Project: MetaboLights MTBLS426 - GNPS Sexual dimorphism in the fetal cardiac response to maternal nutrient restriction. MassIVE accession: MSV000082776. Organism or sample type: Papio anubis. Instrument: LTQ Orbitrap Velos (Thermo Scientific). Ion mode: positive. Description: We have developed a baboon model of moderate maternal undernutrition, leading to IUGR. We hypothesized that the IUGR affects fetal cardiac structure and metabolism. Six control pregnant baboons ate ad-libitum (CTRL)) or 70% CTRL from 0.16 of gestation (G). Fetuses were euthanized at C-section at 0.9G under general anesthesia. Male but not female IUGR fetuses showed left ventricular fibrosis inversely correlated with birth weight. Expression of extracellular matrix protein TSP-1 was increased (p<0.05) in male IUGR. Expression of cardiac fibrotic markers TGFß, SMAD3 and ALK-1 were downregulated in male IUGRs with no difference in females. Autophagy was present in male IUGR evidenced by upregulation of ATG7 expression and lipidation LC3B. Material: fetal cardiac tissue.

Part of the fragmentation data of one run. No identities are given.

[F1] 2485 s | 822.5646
{184.1189/17 482.4092/2 512.4255/3 518.5361/3 577.5029/3 582.4398/3 619.5690/3 637.6993/6 639.7200/9 663.7325/4 678.5768/2 681.7145/16 699.8940/3 722.6992/3 724.6799/3 734.6952/4 745.7001/2 761.7379/5 762.7759/4 763.6390/100 764.6596/4 779.5012/16 786.7075/9 804.7358/65}

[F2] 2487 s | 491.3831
{109.0882/15 133.1007/9 135.1194/8 137.1056/15 155.1376/11 163.1189/9 165.0903/13 179.1413/13 225.0366/9 249.2516/10 255.2735/12 259.2522/11 261.1955/9 263.3009/26 270.2780/47 281.2757/22 291.2209/18 295.0701/14 297.1364/12 299.7792/14 333.2682/12 335.4105/8 337.3423/8 355.4256/12 358.4075/12 368.0322/10 401.1665/8 408.8989/11 431.3326/12 463.4691/23 473.3692/100 474.4025/57 475.7617/20 476.4366/23 482.2627/40 483.4904/20}

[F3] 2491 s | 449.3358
{135.0466/2 151.0755/12 152.0202/5 180.1781/6 204.2158/5 221.0908/5 227.0162/4 239.1223/3 263.1784/5 264.1947/5 267.2139/3 290.0958/2 291.1841/4 295.2872/3 305.3409/4 308.2115/10 309.3234/11 333.3145/5 335.0827/7 361.3876/8 371.4346/3 387.2797/7 389.4488/30 392.2091/4 394.2534/7 404.1886/10 405.0342/5 406.4549/3 407.3645/7 410.4625/4 413.4852/19 417.4346/10 419.7842/21 431.4646/100 432.4719/17 433.4117/19}

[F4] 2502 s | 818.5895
{183.9971/21 339.3737/2 425.4720/3 461.4423/4 462.3873/8 463.3708/11 464.5218/4 479.7339/2 604.5665/3 612.4769/3 623.6732/5 633.7738/23 662.6453/3 677.6981/5 695.6656/2 718.6337/2 744.6679/8 759.6429/18 760.6170/2 775.7305/2 782.8113/4 784.8036/23 786.7968/5 800.7056/100}

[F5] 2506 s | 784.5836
{183.9794/100 185.0344/4 375.4187/2 392.2675/2 516.4265/2 599.5659/10 601.6455/4 643.6488/12 661.6054/2 724.7765/5 725.5976/15 741.6712/4 766.6602/44 767.6007/3}

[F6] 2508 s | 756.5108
{184.0488/100 284.3468/2 338.3706/2 364.3919/8 375.4263/4 393.4066/3 438.4556/7 480.5679/9 498.5711/4 500.4426/3 516.3961/10 551.7887/3 573.7789/15 574.9748/2 597.6650/3 613.7881/3 614.9951/3 615.7129/46 656.6270/4 664.5899/4 696.7570/3 697.6359/77 698.6908/3 699.5347/3 712.7104/3 713.6577/3 738.6566/45}

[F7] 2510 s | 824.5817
{184.0193/12 392.2375/4 558.5923/4 584.5341/3 604.7380/3 639.7397/4 641.6562/14 683.7762/7 765.6401/100 781.6543/4 788.8693/2 806.7027/34 807.5930/2}

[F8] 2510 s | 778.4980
{95.0849/3 120.9657/11 125.0003/2 145.9984/2 146.9813/3 164.0079/15 176.9928/3 184.0729/100 185.0766/16 186.0773/6 199.0223/2 279.2658/3 399.2236/5 407.1241/3 477.1919/2 549.3901/34 565.3328/2 567.3994/5 595.4662/16 619.4678/13 637.4787/49 647.3679/25 654.6063/3 655.4874/7 672.3990/4 690.4081/11 717.4462/2 735.4561/7 778.4977/8}

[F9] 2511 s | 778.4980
{184.1464/6 386.3719/2 495.3196/3 513.4433/3 619.5820/7 637.6549/35 638.6169/5 654.6536/9 655.7227/9 660.6382/5 672.5970/5 678.7791/3 681.6269/2 690.5237/69 699.4890/3 717.7083/7 719.7094/22 735.6671/33 736.6896/4 742.7002/9 744.7670/5 758.8444/2 760.6776/100 761.6545/13}

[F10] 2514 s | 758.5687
{184.0224/100 496.5142/2 617.6532/10 699.6760/3 740.7150/17}

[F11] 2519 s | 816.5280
{184.0165/50 185.1100/5 253.2423/8 262.0032/4 265.2551/10 307.2935/7 388.1969/5 392.3557/59 404.2352/5 407.3624/8 461.3685/26 463.3101/31 481.3395/8 515.6295/4 519.5154/5 548.3394/6 550.4499/4 625.5408/5 626.5656/9 631.6801/48 644.5883/10 654.6137/8 656.8323/9 670.6490/7 675.6325/41 684.6313/7 698.7665/6 756.7621/8 757.7411/37 764.7438/4 773.6903/6 780.8036/16 782.8136/10 784.6967/34 798.7156/100 799.4569/6}

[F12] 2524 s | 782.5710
{183.9987/80 391.3567/2 542.5352/3 599.6234/21 623.6137/4 641.6442/45 723.5701/100 724.8245/2 746.7241/2 764.6523/39}
